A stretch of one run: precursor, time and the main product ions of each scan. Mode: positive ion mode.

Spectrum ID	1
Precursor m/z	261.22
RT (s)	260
idx,m/e,Relative intensity
1,218.59,1000
2,244.54,690
3,236.57,629
4,254.55,629
5,143.77,598
6,130.83,546
7,138.76,536
8,203.24,536
9,243.84,526
10,162.68,505
11,196.59,505
12,221.33,505
13,175.61,464
14,238.57,454
15,159.93,443
16,245.79,443
17,226.57,433
18,237.57,433
19,179.72,423
20,259.65,423
21,196.27,413
22,202.78,413
23,204.80,413
24,213.88,402
25,177.84,392
26,253.76,392
27,160.87,340
28,199.88,299
$$$$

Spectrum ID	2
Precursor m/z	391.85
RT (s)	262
idx,m/e,Relative intensity
1,195.17,1000
2,206.77,974
3,231.15,867
4,230.65,664
5,364.30,558
6,231.65,504
7,332.38,469
8,148.78,451
9,267.50,451
10,299.42,451
11,316.39,451
12,279.24,434
13,312.36,434
14,176.80,425
15,332.68,425
16,334.67,416
17,195.67,407
18,342.64,407
19,388.63,407
20,162.81,398
21,206.34,398
22,302.39,398
23,323.42,398
24,298.43,389
25,328.67,389
26,334.59,389
27,321.38,381
28,184.28,372
$$$$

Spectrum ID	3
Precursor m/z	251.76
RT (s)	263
idx,m/e,Relative intensity
1,234.58,1000
2,236.57,750
3,173.66,657
4,235.60,657
5,195.60,594
6,104.34,562
7,235.57,552
8,144.87,542
9,212.06,542
10,154.71,531
11,194.59,521
12,174.76,511
13,166.86,500
14,221.57,500
15,130.81,490
16,152.79,469
17,198.62,469
18,232.59,469
19,248.54,458
20,66.92,448
21,146.89,438
22,229.74,385
23,213.14,354
24,194.79,344
25,93.89,292
26,251.76,250
27,192.13,94
28,230.76,52
$$$$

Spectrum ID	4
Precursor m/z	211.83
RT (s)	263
idx,m/e,Relative intensity
1,133.76,1000
2,106.80,557
3,124.86,557
4,108.88,538
5,142.76,509
6,124.77,443
7,115.78,425
8,155.85,425
9,104.82,415
10,174.71,415
11,164.21,396
12,111.60,368
13,186.63,368
14,154.75,358
15,162.83,330
16,139.74,321
17,134.73,302
18,156.72,273
19,169.33,245
20,144.77,236
21,168.65,226
22,135.90,47
$$$$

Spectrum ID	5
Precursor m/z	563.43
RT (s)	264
idx,m/e,Relative intensity
1,183.78,1000
2,385.70,376
3,466.07,376
4,428.16,370
5,338.46,358
6,431.76,358
7,293.68,340
8,212.75,315
9,146.88,302
10,500.37,302
11,207.29,290
12,184.78,271
13,384.72,271
14,217.37,259
15,477.56,259
16,329.53,253
17,103.94,241
18,412.59,241
19,496.98,241
20,151.84,228
21,187.86,228
22,482.38,228
23,269.74,222
24,400.75,222
25,434.14,222
26,504.46,222
27,351.20,216
28,376.58,216
$$$$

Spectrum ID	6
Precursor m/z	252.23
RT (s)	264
idx,m/e,Relative intensity
1,234.57,1000
2,216.59,895
3,198.61,462
4,223.28,455
5,218.60,417
6,206.56,409
7,252.57,402
8,203.28,394
9,235.58,394
10,215.58,386
11,143.86,364
12,164.81,364
13,252.54,364
14,149.34,356
15,194.80,349
16,222.63,341
17,230.56,341
18,130.79,311
19,200.60,311
20,232.56,303
21,149.12,288
22,192.78,258
23,198.83,258
24,222.78,220
25,162.81,182
26,186.86,182
27,219.11,174
28,204.84,167
$$$$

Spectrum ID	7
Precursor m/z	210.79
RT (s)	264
idx,m/e,Relative intensity
1,106.79,1000
2,133.77,860
3,88.81,570
4,115.78,570
5,147.68,560
6,110.91,550
7,142.76,520
8,176.70,510
9,122.76,490
10,145.72,490
11,154.71,480
12,194.59,480
13,104.79,460
14,163.70,460
15,140.74,430
16,156.40,430
17,134.73,420
18,105.90,410
19,124.88,230
20,195.21,170
21,209.00,170
22,176.81,160
$$$$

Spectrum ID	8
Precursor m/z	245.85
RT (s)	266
idx,m/e,Relative intensity
1,101.93,1000
2,245.85,790
3,170.70,705
4,105.92,684
5,147.01,600
6,221.57,589
7,134.86,568
8,183.64,526
9,214.70,526
10,134.84,516
11,182.82,505
12,200.62,505
13,150.77,463
14,182.62,453
15,140.80,421
16,198.62,421
17,194.59,411
18,202.73,411
19,114.89,400
20,199.88,400
21,176.76,389
22,123.88,368
23,187.70,358
24,245.87,347
25,98.79,295
26,165.66,284
27,220.69,274
28,154.81,253
$$$$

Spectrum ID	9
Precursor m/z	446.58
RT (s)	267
idx,m/e,Relative intensity
1,446.57,1000
2,317.39,139
3,374.96,129
4,348.65,127
5,136.84,120
6,345.39,115
7,368.30,111
8,280.49,106
9,332.68,106
10,372.24,106
11,259.57,104
12,328.02,104
13,427.49,104
14,105.04,101
15,280.51,101
16,298.41,101
17,321.37,101
18,208.74,99
19,336.35,99
20,272.46,96
21,324.35,94
22,338.29,94
23,159.92,92
24,411.64,92
25,158.86,87
26,336.72,87
27,367.93,87
28,317.53,85
$$$$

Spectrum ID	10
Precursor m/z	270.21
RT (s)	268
idx,m/e,Relative intensity
1,120.91,1000
2,230.26,633
3,211.26,624
4,212.30,550
5,222.25,542
6,157.79,532
7,172.32,514
8,225.26,514
9,136.72,504
10,261.50,504
11,174.79,486
12,234.25,486
13,149.34,468
14,174.70,468
15,101.85,459
16,143.85,459
17,183.30,440
18,177.77,413
19,243.64,413
20,181.29,404
21,211.76,404
22,243.24,404
23,183.79,395
24,156.72,385
25,128.89,349
26,131.82,349
27,162.77,349
28,194.72,349
$$$$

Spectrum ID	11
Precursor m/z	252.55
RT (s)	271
idx,m/e,Relative intensity
1,234.57,1000
2,252.54,713
3,236.57,647
4,198.60,623
5,164.79,500
6,217.58,500
7,104.91,467
8,192.68,443
9,226.73,418
10,252.57,418
11,212.59,410
12,230.55,385
13,199.62,377
14,162.68,369
15,85.89,361
16,194.95,361
17,128.87,353
18,185.04,353
19,197.70,344
20,137.93,336
21,49.41,303
22,234.72,303
23,234.74,271
24,197.77,262
25,112.88,238
$$$$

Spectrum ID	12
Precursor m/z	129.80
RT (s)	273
idx,m/e,Relative intensity
1,116.74,1000
2,105.40,500
3,118.73,385
$$$$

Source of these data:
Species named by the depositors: Bryozoans and Tunicates
MS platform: maXis
Study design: Benthic interaction samples (mostly bryozoans and tunicates) were collected from ARMS plates in Moorea.
Preparation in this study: Extracted with ethyl acetate and methanol; UPLC-MS/MS on a Bruker maXis qTOF.
Extract: ethyl acetate and methanol
Setting: ARMS plates, Moorea, Pacific Ocean
Method: UPLC-MS/MS qTOF maXis
Data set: Moorea Interactions 2014 UPLC-MS/MS qTOF Maxis
